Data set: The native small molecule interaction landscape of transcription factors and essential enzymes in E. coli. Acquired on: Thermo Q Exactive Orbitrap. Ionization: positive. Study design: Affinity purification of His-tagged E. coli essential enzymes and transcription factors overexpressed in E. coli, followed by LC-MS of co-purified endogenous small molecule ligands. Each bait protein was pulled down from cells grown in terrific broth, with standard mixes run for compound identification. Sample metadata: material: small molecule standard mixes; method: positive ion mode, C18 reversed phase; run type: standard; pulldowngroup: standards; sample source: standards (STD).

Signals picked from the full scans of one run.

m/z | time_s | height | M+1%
246.862 | 11 | 4.7e6 | 4
173.962 | 11 | 5.8e5 | -
172.862 | 11 | 4.9e5 | -
179.880 | 11 | 3.9e5 | -
264.873 | 12 | 1.4e7 | 5
262.878 | 12 | 1.7e6 | -
452.772 | 12 | 1.1e6 | 12
190.873 | 12 | 1.0e6 | 5
263.876 | 12 | 8.0e5 | -
336.803 | 12 | 7.2e5 | 9
236.878 | 12 | 6.9e5 | -
244.867 | 12 | 5.4e5 | -
281.887 | 12 | 4.5e5 | -
172.990 | 12 | 3.9e5 | -
282.883 | 13 | 7.3e6 | 5
208.883 | 13 | 1.8e6 | -
334.836 | 13 | 1.5e6 | 8
318.792 | 13 | 1.2e6 | 9
296.899 | 13 | 9.2e5 | -
324.876 | 13 | 9.1e5 | 8
280.888 | 13 | 9.1e5 | -
278.889 | 13 | 8.1e5 | 8
218.868 | 13 | 6.2e5 | 14
349.811 | 13 | 4.7e5 | 21
196.118 | 28 | 2.7e7 | 8
178.107 | 28 | 1.3e6 | -
272.855 | 28 | 7.4e5 | -
254.844 | 28 | 6.0e5 | -
182.903 | 28 | 5.8e5 | -
286.871 | 28 | 3.9e5 | -
280.996 | 29 | 5.1e6 | -
295.011 | 29 | 2.6e6 | -
397.043 | 29 | 1.1e6 | -
270.967 | 29 | 5.6e5 | -
262.985 | 29 | 4.3e5 | -
334.915 | 29 | 3.9e5 | -
192.980 | 30 | 5.0e5 | -
313.004 | 31 | 4.7e5 | -
371.009 | 31 | 3.9e5 | -
173.092 | 32 | 2.6e7 | 7
